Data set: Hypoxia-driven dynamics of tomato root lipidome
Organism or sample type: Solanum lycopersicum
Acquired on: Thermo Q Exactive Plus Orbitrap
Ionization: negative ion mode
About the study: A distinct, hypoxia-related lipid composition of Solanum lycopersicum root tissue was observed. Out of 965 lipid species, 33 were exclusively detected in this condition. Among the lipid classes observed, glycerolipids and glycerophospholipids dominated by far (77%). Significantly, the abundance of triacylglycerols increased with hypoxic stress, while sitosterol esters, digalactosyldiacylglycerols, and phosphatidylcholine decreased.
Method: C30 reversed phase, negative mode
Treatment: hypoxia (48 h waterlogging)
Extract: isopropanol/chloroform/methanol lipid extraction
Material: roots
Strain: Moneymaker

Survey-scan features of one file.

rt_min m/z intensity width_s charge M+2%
22.70 792.634 3.5e5 7 - -
22.70 142.928 3.3e5 8 - -
22.70 117.918 2.1e5 8 - -
22.70 100.924 1.8e5 8 - -
22.70 158.990 9.2e4 5 - -
22.70 162.892 9.0e4 9 - -
22.71 838.623 1.8e5 8 - -
22.72 794.640 5.4e4 7 - -
22.73 134.894 3.5e5 2 - -
22.73 726.653 9.4e4 8 - -
22.73 158.990 8.8e4 13 - -
22.74 159.978 3.0e5 28 - -
22.74 793.637 1.7e5 8 - -
22.74 839.626 1.2e5 9 - -
22.74 871.667 7.1e4 11 1 26
22.74 236.930 6.5e4 24 - -
22.75 113.925 3.5e5 4 - -
22.75 142.928 3.1e5 6 - -
22.75 117.918 2.1e5 3 - -
22.75 100.924 2.0e5 3 - -
22.75 113.023 1.9e5 8 - -
22.75 102.930 6.3e4 24 - -
22.76 137.034 5.9e4 28 - -
22.76 127.039 5.6e4 4 - -
22.77 112.980 1.8e5 10 - -
22.77 160.892 6.9e4 12 - -
22.78 112.946 1.5e5 5 - -
22.78 100.945 7.4e4 22 - -
22.78 158.968 5.9e4 10 - -
22.81 118.923 3.6e5 20 - -
22.81 130.928 1.7e5 16 - -
22.81 162.892 1.3e5 17 - -
22.82 258.901 4.8e5 22 - -
22.82 113.925 4.1e5 6 - -
22.82 189.920 3.7e5 27 - -
22.82 133.922 3.6e5 25 - -
22.82 220.877 2.7e5 23 - -
22.82 160.973 2.6e5 27 - -
22.82 160.917 2.5e5 25 - -
22.82 101.932 2.5e5 25 - -
22.82 216.879 2.5e5 23 - -
22.82 213.910 2.4e5 25 - -
22.82 145.930 1.7e5 25 - -
22.82 112.987 1.4e5 33 - -
22.82 294.950 1.4e5 28 1 -
22.82 197.962 1.4e5 28 - -
22.82 136.890 1.3e5 22 - -
22.82 433.369 1.2e5 28 1 -
22.82 190.888 1.2e5 22 - -
22.82 334.854 1.0e5 20 - -
22.82 330.857 9.2e4 13 - -
22.82 845.651 8.8e4 9 1 23
22.82 188.887 8.3e4 24 - -
22.82 317.006 7.3e4 26 - -
22.82 184.889 7.3e4 23 - -
22.82 341.857 6.7e4 26 - -
22.82 127.039 5.9e4 6 - -
22.82 284.867 5.5e4 24 - -
22.85 156.980 4.9e5 27 - -
22.85 222.878 3.7e5 23 - -
22.85 134.893 3.5e5 11 - -
22.85 114.933 2.6e5 19 - -
22.85 200.858 1.9e5 21 - -
22.85 131.914 1.7e5 25 - -
22.85 112.945 1.5e5 4 - -
22.85 218.877 1.4e5 23 - -
22.85 336.856 1.2e5 21 - -
22.85 259.901 1.1e5 22 - -
22.85 118.935 1.1e5 23 - -
22.85 156.894 6.9e4 26 - -
22.85 256.906 5.6e4 21 - -
22.85 158.981 5.6e4 21 - -
22.88 113.925 3.8e5 9 - -
22.88 160.934 5.9e4 23 - -
22.89 112.980 1.8e5 13 - -
22.89 210.916 1.4e5 24 - -
22.89 187.888 7.3e4 24 - -
22.89 335.856 6.2e4 21 - -
22.89 115.915 6.0e4 14 - -
22.89 158.967 5.8e4 12 - -
22.89 212.849 5.7e4 23 - -
22.90 113.023 1.9e5 9 - -
22.90 214.909 6.8e4 26 - -
22.91 219.878 2.4e5 24 - -
22.91 288.865 5.9e4 25 - -
22.92 134.894 3.6e5 3 - -
22.92 112.945 1.5e5 7 - -
22.92 221.878 1.5e5 22 - -
22.92 224.880 1.5e5 24 - -
22.92 113.022 1.3e5 4 - -
22.92 160.892 9.1e4 14 - -
22.92 290.866 8.0e4 26 - -
22.92 333.856 7.9e4 21 - -
22.93 118.923 3.3e5 7 - -
22.93 114.933 2.5e5 7 - -
22.93 271.016 1.7e5 27 - -
22.93 257.908 6.8e4 17 - -
22.93 287.866 6.6e4 18 - -
22.93 280.898 6.5e4 21 - -
22.93 127.039 6.0e4 6 - -
22.93 135.894 5.4e4 23 - -
22.95 101.923 7.5e4 24 - -
22.96 754.657 1.8e5 7 1 18
22.96 822.644 1.5e5 6 1 14
22.96 180.972 7.9e4 30 - -
22.96 868.635 7.1e4 8 1 28
22.96 233.930 5.4e4 27 - -
22.98 248.960 3.7e5 27 1 -
22.98 149.936 3.5e5 67 1 -
22.98 121.028 1.9e5 121 - -
22.98 118.925 1.3e5 7 - -
22.99 113.987 5.2e5 5 - -
22.99 112.980 1.7e5 13 - -
22.99 928.702 1.4e5 8 1 16
22.99 227.981 8.6e4 25 1 -
23.02 112.980 1.5e5 6 - -
23.03 112.945 1.4e5 6 - -
23.03 599.541 8.9e4 8 1 15
23.07 113.022 8.4e4 3 - -
23.08 112.946 8.8e4 3 - -
23.15 840.647 8.6e4 14 1 -
23.16 113.987 2.8e5 2 - -
23.17 112.980 1.0e5 6 - -
23.17 112.944 7.2e4 2 - -
23.19 113.987 3.3e5 2 - -
23.19 983.732 6.3e4 9 1 24
23.22 127.039 5.4e4 18 - -
23.23 146.922 1.4e5 20 - -
23.24 112.980 1.4e5 10 - -
23.27 134.893 1.8e5 3 - -
23.27 726.662 1.6e5 6 1 12
23.28 116.920 4.2e5 4 - -
23.28 112.946 1.2e5 6 - -
23.30 113.925 2.0e5 6 - -
23.30 112.989 1.4e5 5 - -
23.30 100.924 1.2e5 6 - -
23.30 112.991 5.7e4 27 - -
23.32 112.980 2.2e5 12 - -
23.32 852.648 1.4e5 10 1 14
23.33 112.945 2.1e5 7 - -
23.35 158.990 9.8e4 13 - -
23.35 599.541 6.6e4 17 1 -
23.36 134.920 6.1e4 10 - -
23.37 113.925 2.9e5 6 - -
23.37 220.877 2.3e5 28 - -
23.37 335.856 5.9e4 13 - -
23.38 248.960 3.6e5 9 1 -
23.38 258.901 3.3e5 13 - -
23.38 189.920 3.1e5 29 - -
23.38 114.933 2.3e5 16 - -
23.38 160.973 2.3e5 30 - -
23.38 213.910 1.9e5 12 - -
23.38 117.918 1.9e5 12 - -
23.38 221.878 1.4e5 27 - -
23.38 114.988 1.4e5 34 - -
23.38 200.858 1.3e5 14 - -
23.38 145.930 1.2e5 29 - -
23.38 130.928 1.1e5 22 - -
23.38 136.890 1.1e5 28 - -
23.38 210.916 1.1e5 15 - -
23.38 336.856 1.1e5 14 - -
23.38 259.901 8.4e4 13 - -
23.38 333.856 7.8e4 14 - -
23.38 257.908 6.8e4 11 - -
23.39 663.572 3.4e5 9 1 13
23.39 142.928 2.7e5 16 - -
23.39 271.016 1.8e5 11 1 -
23.39 738.662 1.1e5 7 1 18
23.39 317.006 5.9e4 11 - -
23.40 224.880 1.4e5 27 - -
23.40 218.877 1.3e5 16 - -
23.40 294.950 1.2e5 11 1 -
23.40 156.894 7.3e4 15 - -
23.40 187.888 7.1e4 28 - -
23.40 280.898 5.9e4 10 - -
23.40 288.865 5.9e4 11 - -
23.40 118.923 2.7e5 11 - -
23.40 197.962 1.4e5 11 - -
23.40 190.887 1.1e5 16 - -
23.40 227.981 9.8e4 9 1 -
23.40 184.889 6.1e4 28 - -
23.40 192.890 5.5e4 11 - -
23.42 118.935 7.2e4 17 - -
23.43 222.878 3.2e5 27 - -
23.43 219.878 2.4e5 28 - -
23.43 216.879 1.9e5 27 - -
23.43 916.701 1.6e5 8 1 -
23.43 162.892 1.1e5 27 - -
23.43 158.990 1.1e5 4 - -
23.43 134.921 8.2e4 6 - -
23.43 330.857 6.4e4 26 - -
23.44 112.987 1.6e5 31 - -
23.44 290.866 7.7e4 15 - -
23.44 334.855 7.6e4 14 - -
23.44 159.893 7.2e4 28 - -
23.45 112.946 2.0e5 9 - -
23.46 210.848 5.6e4 16 - -
23.48 113.023 2.2e5 10 - -
23.48 112.980 2.0e5 5 - -
23.48 158.990 1.1e5 6 - -
